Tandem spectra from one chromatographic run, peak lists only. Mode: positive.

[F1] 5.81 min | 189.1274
<mz_values>91.0543 105.0700 107.0856 117.0698 119.0856 128.0621 129.0697 130.0780 131.0858 133.0648 133.1013 141.0696 143.0857 145.1013 147.0806 147.1169 156.0936 159.0811 159.1170 161.0717 161.0961 161.1328 171.1169 174.1039 189.1275</mz_values>
<intensity_values>2 5 1 2 9 1 2 2 3 3 3 2 5 19 5 14 25 1 12 2 2 2 57 5 100</intensity_values>

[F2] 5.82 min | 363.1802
<mz_values>109.0647 119.0853 145.1015 157.1013 159.1173 161.0962 171.1169 173.0963 175.0756 183.1170 197.1327 199.1114 213.1275 215.1075 225.1281 227.1434 229.1219 239.1426 243.1381 253.1224 257.1167 257.1540 271.1336 271.1682 281.1532 285.1486 299.1276 299.1639 303.1590 317.1383 317.1754 327.1222 327.1595 345.1334 345.1707 363.1799</mz_values>
<intensity_values>13 13 12 15 15 14 16 14 11 11 15 11 15 13 14 12 12 14 17 14 12 15 19 15 16 12 25 39 13 25 23 12 34 28 49 100</intensity_values>

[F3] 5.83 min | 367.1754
<mz_values>107.0858 119.0856 123.0805 133.1012 135.0806 157.1012 161.0960 173.0961 175.1118 177.0911 185.1327 187.1124 203.1064 213.1277 215.1074 217.1226 229.1223 243.1380 257.1172 257.1539 261.1474 275.1273 275.1614 285.1119 285.1483 289.1432 303.1224 303.1588 313.1432 321.1329 321.1701 331.1175 331.1543 349.1283 349.1655 367.1741</mz_values>
<intensity_values>32 32 28 29 29 29 29 33 27 30 29 34 27 26 36 34 38 38 32 59 30 31 30 29 70 39 48 93 36 27 46 28 89 47 100 83</intensity_values>

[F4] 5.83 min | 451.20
<mz_values>81.0701 83.0494 93.0701 95.0491 95.0855 105.0702 107.0857 109.0649 119.0856 121.1013 133.1015 135.0806 143.0857 145.1013 151.0758 159.1171 161.0967 165.0909 187.1120 199.1122 229.1230 241.1228 309.1474 323.1636 327.1597 341.1751 351.1592 369.1682 387.1346 387.1855 397.1641 405.1538 415.1749 433.1909 447.3461 451.1965</mz_values>
<intensity_values>37 30 33 34 33 28 32 36 32 27 32 33 28 33 34 31 28 25 27 28 28 28 26 30 39 48 36 47 40 54 26 27 52 60 32 100</intensity_values>

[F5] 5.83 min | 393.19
<mz_values>107.0853 123.0806 145.1013 157.1014 161.0962 171.1165 175.1117 185.1323 199.1120 203.1071 225.1272 227.1065 229.1224 241.1225 243.1382 255.1376 267.1381 269.1544 283.1331 283.1687 285.1484 287.1601 301.1426 311.1271 311.1634 315.1594 329.1378 329.1747 339.1595 347.1493 347.1868 357.1332 357.1707 375.1435 375.1823 393.1913</mz_values>
<intensity_values>24 24 23 22 22 28 23 21 21 22 22 22 27 26 22 31 23 24 36 27 23 22 37 31 41 23 61 60 23 52 31 35 50 58 56 100</intensity_values>

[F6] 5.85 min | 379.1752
<mz_values>107.0854 109.0648 119.0856 135.0808 157.1012 159.1175 161.0964 163.0754 171.1172 173.0958 183.1170 199.1116 209.1330 211.1127 213.1281 227.1430 241.1225 251.1442 255.1379 269.1537 271.1693 273.1482 287.1280 287.1642 297.1482 301.1433 315.1224 315.1589 319.1538 325.1438 333.1337 333.1700 343.1546 361.1264 361.1653 379.1747</mz_values>
<intensity_values>15 13 13 12 14 13 14 12 18 13 15 16 14 12 14 14 14 12 21 29 13 17 14 20 30 15 17 56 15 14 13 30 40 14 65 100</intensity_values>

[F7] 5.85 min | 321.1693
<mz_values>105.0698 107.0855 109.0649 119.0857 131.0856 133.1012 143.0858 145.1014 157.1017 159.0808 159.1171 161.0963 171.1168 173.0965 173.1327 175.1118 185.1327 187.1121 201.1278 203.1067 215.1068 215.1430 217.1229 229.1229 229.1588 243.1382 247.1329 257.1175 257.1536 261.1490 275.1279 275.1639 285.1481 303.1232 303.1587 321.1691</mz_values>
<intensity_values>13 14 14 16 15 16 13 15 18 14 17 21 17 20 15 19 15 18 16 13 17 18 12 23 17 16 14 22 37 17 24 27 27 26 54 100</intensity_values>

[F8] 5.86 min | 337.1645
<mz_values>95.0854 105.0701 109.0648 119.0856 123.0804 133.1013 145.1016 147.0803 157.1013 159.1169 161.0963 171.1170 173.1322 175.1123 185.1322 187.1120 203.1061 213.1278 217.1219 227.1430 231.1379 245.1171 245.1536 255.1384 259.1331 273.1129 273.1487 277.1431 291.1230 291.1591 301.1432 301.1794 319.1176 319.1542 319.1912 337.1637</mz_values>
<intensity_values>15 17 16 21 16 16 19 16 19 23 16 26 15 20 20 20 19 23 23 25 31 20 32 31 24 17 56 18 17 39 48 16 21 70 16 100</intensity_values>

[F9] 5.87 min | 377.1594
<mz_values>81.0699 105.0699 107.0855 119.0856 133.1012 135.0806 145.1017 157.1016 159.1171 161.0966 171.1171 183.1173 199.1121 211.1125 211.1470 215.1074 225.1281 239.1426 243.1385 253.1227 267.1382 269.1544 271.1332 285.1485 295.1325 299.1278 313.1432 313.1799 315.1571 317.1382 331.1542 341.1389 341.1754 359.1488 359.1869 377.1584</mz_values>
<intensity_values>9 9 11 10 8 9 8 11 9 9 11 11 11 9 8 11 13 12 10 10 13 10 13 20 13 9 27 13 10 11 29 19 12 39 18 100</intensity_values>

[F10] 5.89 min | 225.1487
<mz_values>81.0700 85.0285 95.0855 107.0855 109.0648 109.1012 121.1012 123.0807 123.1168 125.0962 133.0649 137.0598 139.1118 141.0910 149.0962 151.0755 165.0910 165.1274 167.1068 179.1067 183.1382 189.1276 193.0861 207.1381 225.1486</mz_values>
<intensity_values>4 100 4 8 4 3 9 4 59 7 6 3 5 6 7 13 7 2 6 3 2 3 3 95 28</intensity_values>

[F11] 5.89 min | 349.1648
<mz_values>81.0701 93.0700 107.0855 109.0649 119.0855 123.0805 135.0805 145.1016 151.0755 157.1012 159.1171 161.0964 171.1167 183.1167 187.1116 189.1273 197.1326 201.1273 215.1070 225.1283 229.1229 239.1432 243.1378 257.1537 267.1381 271.1335 285.1484 289.1099 289.1436 303.1225 303.1589 313.1432 331.1175 331.1540 331.1914 349.1644</mz_values>
<intensity_values>17 15 15 15 17 15 15 15 18 20 14 15 19 14 15 15 16 14 14 15 16 16 22 30 23 15 41 18 19 14 44 34 19 63 21 100</intensity_values>

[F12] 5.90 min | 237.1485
<mz_values>91.0541 93.0699 95.0491 105.0699 107.0856 109.0649 111.0441 119.0855 121.0648 121.1011 131.0857 133.1010 135.0805 135.1164 145.1012 147.1166 149.0961 153.0915 159.0804 159.1172 160.0522 161.0599 161.0958 163.0754 163.1119 173.0968 173.1325 175.0755 177.0914 177.1275 191.1066 191.1430 219.0656 219.1028 219.1381 237.1480</mz_values>
<intensity_values>9 11 9 10 16 8 8 13 8 15 20 11 13 8 24 8 16 9 9 14 9 15 7 9 14 10 61 52 16 77 25 39 46 17 100 90</intensity_values>

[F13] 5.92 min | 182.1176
<mz_values>105.0702 107.0730 122.0965 132.0809 136.0754 150.0915 152.1070 164.0704 182.1177</mz_values>
<intensity_values>6 3 9 12 2 96 2 7 100</intensity_values>

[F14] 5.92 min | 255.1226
<mz_values>79.0546 91.0544 93.0700 105.0700 107.0856 117.0700 119.0858 121.0649 121.1013 123.0806 131.0856 133.0649 135.0805 137.0964 145.0648 145.1014 149.0963 159.0806 163.0757 163.1119 173.1332 177.0912 177.1252 181.0861 181.1221 187.0754 191.1069 191.1433 195.1015 205.0861 209.1161 219.1035 219.1383 223.0965 237.1125 237.1486</mz_values>
<intensity_values>6 8 9 6 13 12 7 6 8 5 23 8 96 6 8 6 19 14 15 8 6 100 7 7 5 6 8 14 11 63 8 6 18 19 9 32</intensity_values>

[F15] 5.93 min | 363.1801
<mz_values>107.0855 145.1014 147.0806 157.1013 161.0963 165.0908 171.1169 173.0965 187.1119 197.1322 199.1121 211.1483 213.1271 215.1071 229.1227 239.1434 243.1010 243.1380 253.1221 253.1585 257.1170 257.1534 271.1336 271.1696 281.1537 285.1485 289.1071 299.1277 299.1640 303.1591 317.1387 317.1750 327.1594 345.1334 345.1707 363.1801</mz_values>
<intensity_values>19 16 15 15 15 20 16 16 17 14 20 15 14 19 15 15 14 15 16 15 16 21 19 23 24 19 14 24 55 17 25 31 42 34 84 100</intensity_values>

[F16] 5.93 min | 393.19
<mz_values>95.0492 107.0857 119.0855 123.0804 145.1013 149.0965 157.1015 171.1168 173.0959 183.1170 197.1325 211.1121 215.1075 241.1225 255.1381 257.1531 269.1531 273.1484 283.1329 283.1691 287.1318 287.1604 301.1428 311.1273 311.1642 315.1221 329.1384 329.1755 339.1595 347.1496 347.1859 357.1374 357.1708 375.1436 375.1811 393.1911</mz_values>
<intensity_values>18 22 23 21 24 18 25 24 21 17 20 18 19 22 26 19 22 19 30 32 18 18 29 22 36 18 49 39 18 31 18 25 39 58 56 100</intensity_values>

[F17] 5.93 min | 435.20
<mz_values>81.0701 83.0494 93.0700 95.0491 95.0856 107.0858 109.0646 114.0913 119.0857 121.1012 131.1178 133.1013 135.0805 145.1013 147.0804 147.1169 159.0808 159.1169 173.0965 187.1119 241.1222 307.1687 311.1632 325.1446 325.1800 343.1541 353.1750 357.1700 371.1438 371.1888 381.1707 389.1525 389.1977 399.1851 417.1418 417.1995</mz_values>
<intensity_values>37 38 39 37 39 55 52 48 54 37 40 37 39 41 37 41 39 40 54 42 39 41 55 46 39 39 76 41 63 88 37 48 43 72 76 100</intensity_values>

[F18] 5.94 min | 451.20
<mz_values>95.0493 107.0857 109.0651 119.0857 121.0650 121.1014 123.0806 133.1013 135.0805 145.1016 149.0961 151.0759 157.1018 165.0914 171.1171 175.1121 177.0912 185.0965 203.1067 229.1232 241.1230 267.1375 323.1631 327.1602 341.1753 351.1596 359.1865 369.1698 387.1426 387.1833 397.1643 405.1929 415.1735 433.1883 447.3481 451.1990</mz_values>
<intensity_values>35 40 51 56 37 36 49 43 43 38 35 44 36 37 47 35 40 38 39 38 42 41 50 46 42 35 35 77 37 78 40 36 67 77 43 100</intensity_values>

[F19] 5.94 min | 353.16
<mz_values>95.0854 107.0855 109.0649 119.0856 123.0805 133.1011 135.0806 145.1014 151.0758 157.1012 159.1174 161.0961 171.1170 173.0961 187.1119 201.1275 203.1069 205.1231 215.1436 229.1224 233.1172 243.1384 245.1540 247.1326 261.1486 271.1331 271.1688 275.1276 289.1435 293.1380 307.1539 317.1383 317.1749 335.1488 335.1852 353.1548</mz_values>
<intensity_values>27 29 26 31 31 26 28 30 32 29 28 28 29 25 29 35 31 29 25 46 25 64 31 35 38 53 28 39 98 25 61 84 43 100 34 94</intensity_values>

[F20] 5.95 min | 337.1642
<mz_values>95.0859 107.0857 109.0649 119.0856 121.1012 123.0804 133.1013 145.1010 147.0810 151.0753 157.1015 159.1165 161.0964 171.1174 173.0961 175.1118 185.1325 187.1120 191.1068 213.1276 217.1225 227.1433 231.1379 245.1540 255.1381 259.1321 273.1135 273.1486 277.1441 291.1242 291.1593 301.1430 319.1170 319.1547 319.1906 337.1642</mz_values>
<intensity_values>15 18 15 20 15 14 19 18 15 14 21 18 19 23 16 15 19 17 14 24 19 24 27 38 27 25 15 54 20 18 37 47 18 74 17 100</intensity_values>

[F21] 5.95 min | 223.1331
<mz_values>81.0700 83.0857 93.0700 95.0857 97.0286 105.0700 107.0855 109.0648 119.0857 121.0649 121.1012 123.0805 125.0600 125.0962 131.0854 135.0804 135.1169 137.0962 139.0754 145.1012 147.0806 149.0965 151.0757 159.1169 163.0754 163.1119 165.0912 167.0706 177.0912 177.1273 181.1223 187.1117 205.0069 205.0853 205.1222 223.1323</mz_values>
<intensity_values>14 23 19 17 18 19 70 22 29 18 46 27 17 34 16 32 26 40 13 35 18 25 19 34 16 90 36 23 29 41 34 18 28 14 69 100</intensity_values>

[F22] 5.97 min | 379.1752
<mz_values>107.0856 109.0648 119.0857 133.1010 135.0804 145.1010 157.1013 159.1168 171.1166 173.0964 185.0963 187.1118 189.0915 199.1119 213.1277 227.1431 229.1223 241.1225 245.1526 255.1377 269.1533 271.1689 273.1480 287.1276 287.1640 297.1480 301.1427 315.1224 315.1585 319.1539 325.1428 333.1696 343.1543 361.1268 361.1655 379.1750</mz_values>
<intensity_values>15 14 17 16 14 14 16 15 16 13 14 15 14 13 15 15 17 20 21 21 32 13 16 13 27 32 18 15 50 17 15 33 47 18 66 100</intensity_values>

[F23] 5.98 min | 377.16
<mz_values>95.0494 95.0854 105.0704 107.0855 119.0857 143.0858 145.1014 157.1015 159.1171 185.1323 197.1321 201.1274 211.1116 229.1228 239.1439 243.1382 253.1224 257.1551 267.1378 269.1533 271.1346 285.1483 295.1326 295.1691 299.1277 313.1432 313.1799 315.1580 317.1391 331.1539 331.1914 341.1388 341.1759 359.1490 359.1868 377.1583</mz_values>
<intensity_values>7 7 7 8 9 7 8 9 6 8 7 7 9 7 8 9 12 9 9 9 9 14 10 8 9 23 9 9 9 23 7 14 13 29 15 100</intensity_values>

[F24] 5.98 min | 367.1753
<mz_values>107.0858 109.0648 119.0857 121.1012 133.1014 145.1015 151.0755 157.1014 159.1172 161.0960 171.1169 173.0962 173.1323 177.0912 199.1117 201.0915 201.1276 215.1080 215.1430 229.1229 243.1380 257.1534 261.1488 285.1486 289.1428 303.1227 303.1591 307.1540 313.1435 321.1331 321.1705 331.1541 344.1177 349.1275 349.1652 367.1734</mz_values>
<intensity_values>30 31 39 30 34 34 35 37 32 33 39 30 28 28 27 28 38 38 30 37 48 62 35 83 37 36 96 30 36 31 55 83 31 45 100 95</intensity_values>

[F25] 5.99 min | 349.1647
<mz_values>81.0700 107.0856 109.0649 119.0857 121.1012 123.0802 133.1014 151.0756 157.1013 159.1170 161.0962 171.1168 173.0961 183.1165 185.1323 187.1118 197.1324 203.1063 211.1486 215.1070 229.1229 239.1428 243.1375 257.1180 257.1532 267.1383 271.1331 285.1485 285.1847 289.1437 303.1589 313.1429 313.1799 331.1540 331.1912 349.1644</mz_values>
<intensity_values>13 16 13 17 17 15 13 13 17 16 13 20 15 12 12 16 14 14 14 16 16 18 24 13 25 18 17 40 12 16 40 30 16 58 22 100</intensity_values>

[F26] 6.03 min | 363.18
<mz_values>95.0492 95.0857 119.0856 133.1013 135.0806 145.1013 157.1014 159.1164 171.1170 173.0959 183.1165 187.1121 197.1330 215.1065 225.1280 239.1428 243.1384 253.1234 253.1582 257.1186 257.1531 271.1349 271.1677 281.1534 285.1485 299.1274 299.1639 303.1587 309.1476 317.1385 317.1751 327.1221 327.1593 345.1330 345.1702 363.1811</mz_values>
<intensity_values>10 11 12 10 11 14 12 11 13 11 12 10 14 11 11 10 13 10 14 11 17 15 17 19 16 19 33 13 10 20 24 12 26 23 45 100</intensity_values>

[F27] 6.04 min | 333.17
<mz_values>91.0542 93.0699 95.0856 105.0698 107.0857 109.0649 119.0858 133.1013 143.0853 145.1012 157.1016 159.1171 161.0960 169.1007 171.1172 173.0962 185.0967 185.1326 199.1114 213.1267 217.1223 227.1436 241.1220 241.1593 243.1378 255.1381 259.1326 269.1178 269.1533 273.1486 287.1284 287.1640 297.1479 315.1228 315.1588 333.1697</mz_values>
<intensity_values>13 18 12 13 17 15 19 14 13 15 17 17 17 14 17 15 16 19 15 17 12 17 18 17 12 18 13 12 32 16 19 38 26 20 67 100</intensity_values>

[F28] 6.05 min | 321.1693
<mz_values>105.0700 107.0856 109.0648 119.0856 131.0857 133.1012 145.1013 157.1015 159.1169 161.0965 171.1168 173.0964 173.1326 175.1119 177.0911 183.1165 187.1119 201.1276 203.1071 215.1075 215.1427 229.1226 229.1584 239.1429 243.1385 247.1316 257.1158 257.1538 261.1096 261.1482 275.1282 275.1640 285.1483 303.1225 303.1589 321.1693</mz_values>
<intensity_values>12 16 12 18 12 17 16 14 16 14 16 14 15 14 12 13 15 16 12 14 18 19 16 12 27 13 15 38 12 18 19 27 34 22 60 100</intensity_values>

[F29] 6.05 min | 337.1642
<mz_values>81.0700 93.0700 95.0856 105.0703 107.0857 119.0856 121.0651 121.1013 123.0803 133.1013 145.1011 157.1013 159.1171 161.0965 171.1170 175.1119 185.1329 187.1116 189.0907 213.1273 217.1225 227.1440 231.1385 245.1165 245.1537 255.1383 259.1330 273.1484 277.1433 283.1328 291.1588 301.1428 319.1181 319.1539 319.1906 337.1636</mz_values>
<intensity_values>15 14 16 14 17 17 17 17 14 17 18 19 15 20 22 14 23 17 15 22 21 23 29 15 37 26 19 55 20 17 41 45 17 65 18 100</intensity_values>

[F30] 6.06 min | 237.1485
<mz_values>81.0700 83.0493 85.0284 93.0699 95.0491 97.0648 99.0441 105.0699 107.0855 109.0648 117.0698 119.0856 121.0648 121.1012 131.0856 133.1013 135.0804 135.1168 137.0598 139.0754 144.0935 149.0963 149.1327 151.0754 153.0910 157.1015 159.1170 161.0961 163.0754 173.1325 177.1275 181.0860 191.1430 201.1274 219.1381 237.1486</mz_values>
<intensity_values>2 2 2 3 2 1 3 2 3 5 2 3 5 2 4 3 5 2 6 4 2 1 2 2 2 1 27 3 9 3 9 17 2 2 9 100</intensity_values>

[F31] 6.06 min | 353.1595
<mz_values>107.0858 109.0648 119.0856 121.0650 123.0804 133.1013 135.0805 145.1012 151.0758 157.1012 159.1170 161.0963 185.1324 187.1118 189.0912 189.1272 201.1275 215.1070 219.1380 229.1228 243.1380 245.1540 247.1309 261.1489 271.1331 271.1682 275.1275 289.1432 293.1370 299.1275 307.1528 317.1383 317.1748 335.1486 335.1850 353.1567</mz_values>
<intensity_values>30 24 29 25 29 23 29 27 28 29 32 28 24 30 24 23 27 27 25 41 61 33 30 37 50 31 37 92 32 25 69 72 32 100 41 98</intensity_values>

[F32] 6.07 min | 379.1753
<mz_values>105.0701 107.0856 109.0650 119.0855 133.1010 145.1012 171.1170 173.0968 185.1327 199.1111 213.1277 217.1225 227.1079 227.1433 229.1214 241.1220 255.1381 269.1174 269.1533 271.1691 273.1483 287.1639 297.1481 299.1640 301.1434 315.1226 315.1587 319.1541 325.1434 333.1326 333.1700 343.1546 361.1265 361.1651 361.2021 379.1760</mz_values>
<intensity_values>10 10 10 12 11 10 11 11 11 11 11 11 12 15 10 10 17 10 24 11 14 16 24 10 15 11 42 15 12 10 24 31 14 50 10 100</intensity_values>

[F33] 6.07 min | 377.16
<mz_values>93.0700 107.0856 119.0857 123.0805 135.0806 145.1014 157.1013 159.1165 171.1171 173.0965 183.1166 197.1327 213.1274 215.1067 225.1270 229.1215 239.1437 243.1389 253.1228 257.1537 267.1376 269.1536 271.1327 285.1483 295.1327 295.1687 313.1429 313.1796 315.1609 331.1541 331.1911 341.1380 341.1760 359.1487 359.1861 377.1576</mz_values>
<intensity_values>12 13 11 10 10 9 10 11 10 10 12 10 9 9 9 11 10 12 10 10 15 11 12 16 12 9 31 16 10 28 9 16 18 41 21 100</intensity_values>

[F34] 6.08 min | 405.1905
<mz_values>81.0701 86.0966 93.0700 95.0856 107.0857 119.0856 121.1014 131.0858 133.1015 157.1012 169.1014 171.1170 173.0964 183.1162 187.1120 195.1169 199.1118 211.1122 267.1375 281.1537 295.1324 295.1686 297.1849 313.1432 313.1794 323.1635 327.1586 341.1380 341.1750 359.1493 359.1871 369.1319 369.1707 387.1354 387.1849 405.1907</mz_values>
<intensity_values>12 15 12 12 17 13 11 12 12 12 12 11 11 13 12 11 11 12 11 12 14 15 13 12 12 11 11 16 32 12 21 12 23 29 32 100</intensity_values>

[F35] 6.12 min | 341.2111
<mz_values>81.0700 91.0543 93.0700 95.0491 105.0700 107.0855 109.0650 119.0856 121.0650 121.1012 123.0809 131.0854 133.0655 133.1012 135.0807 143.0858 145.1013 147.0809 149.0961 151.0755 157.1013 159.1169 161.0963 165.0914 171.1170 183.1172 189.1272 203.1433 213.1276 231.1379 259.1327 277.1432 295.1534 305.1376 323.1506 341.2120</mz_values>
<intensity_values>11 9 18 23 24 14 9 14 12 9 10 11 9 24 10 10 12 9 9 13 12 9 21 11 10 9 10 10 9 11 12 16 9 12 9 100</intensity_values>

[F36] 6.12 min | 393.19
<mz_values>83.0492 95.0491 107.0860 109.0650 119.0857 157.1010 159.1171 161.0961 171.1170 173.0960 183.1158 185.0965 185.1325 189.0906 203.1067 213.1273 241.1235 255.1386 269.1535 283.1326 283.1688 287.1275 301.1430 301.1790 311.1635 315.1587 329.1379 329.1747 339.1589 347.1484 347.1858 357.1326 357.1703 375.1374 375.1835 393.1908</mz_values>
<intensity_values>21 23 21 27 20 21 20 23 21 19 20 22 20 20 24 25 27 26 24 29 27 21 24 21 44 27 51 55 20 36 26 23 54 37 57 100</intensity_values>

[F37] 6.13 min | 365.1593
<mz_values>105.0702 107.0856 109.0649 119.0856 121.1014 133.1010 145.1014 157.1010 159.1169 161.0963 171.1170 173.0962 185.1323 189.0912 199.1118 213.1268 231.1386 241.1220 245.1165 245.1535 255.1381 257.1538 259.1327 273.1485 283.1368 283.1635 287.1279 301.1431 301.1793 305.1378 319.1539 329.1380 329.1747 347.1492 347.1864 365.1575</mz_values>
<intensity_values>18 19 19 21 17 18 20 17 20 19 19 20 17 20 17 23 18 21 17 36 25 21 19 33 20 19 17 62 32 22 45 34 39 59 44 100</intensity_values>

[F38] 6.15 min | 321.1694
<mz_values>107.0855 109.0650 111.0440 119.0855 131.0858 133.1013 145.1010 147.1169 157.1013 159.1168 161.0963 163.0756 171.1167 173.0960 173.1321 175.1118 187.1119 197.1329 201.1276 215.1073 215.1428 217.1221 229.1224 229.1583 243.1384 247.1322 257.1155 257.1537 261.1100 261.1482 275.1282 275.1641 285.1483 303.1222 303.1588 321.1690</mz_values>
<intensity_values>13 14 17 16 14 15 15 12 16 18 13 13 13 14 13 14 15 13 15 12 16 13 20 16 18 19 14 42 16 24 20 30 24 20 69 100</intensity_values>

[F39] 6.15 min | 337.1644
<mz_values>93.0698 95.0856 107.0854 109.0648 119.0857 121.1010 133.1012 143.0856 145.1011 151.0754 155.1068 157.1013 159.1169 161.0963 171.1167 173.0964 175.1120 185.1326 189.0909 199.1483 203.1068 213.1277 217.1230 227.1433 231.1384 245.1540 255.1379 259.1333 273.1485 277.1435 291.1589 301.1428 319.1168 319.1540 319.1899 337.1635</mz_values>
<intensity_values>16 17 18 19 21 21 17 16 24 19 23 21 20 18 27 17 24 17 16 16 19 19 25 22 32 32 29 21 62 20 40 47 16 84 18 100</intensity_values>

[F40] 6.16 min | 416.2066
<mz_values>79.0544 81.0701 91.0541 93.0697 95.0490 95.0854 105.0699 107.0853 109.0648 119.0855 120.0807 131.0856 132.0806 134.0966 137.0468 145.1013 158.0968 160.1121 173.0965 184.1116 186.1278 188.1431 191.1066 200.1431 212.1431 214.1591 215.1675 218.1173 226.1591 228.1750 360.1443 370.2025 380.2957 398.1998 398.3076 416.2073</mz_values>
<intensity_values>6 3 2 3 2 2 34 5 1 2 1 2 2 2 3 3 2 7 3 2 34 3 1 2 5 1 2 3 16 2 5 2 3 2 3 100</intensity_values>

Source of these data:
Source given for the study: environmental samples
Instrument: Q Exactive
Latitude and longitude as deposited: 34.85 N, 121.44 W
Material: seawater dissolved organic matter
Extract: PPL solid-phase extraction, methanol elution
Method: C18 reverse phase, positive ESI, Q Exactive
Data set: Marine Environmental Metabolomics CCE 2017
Keywords: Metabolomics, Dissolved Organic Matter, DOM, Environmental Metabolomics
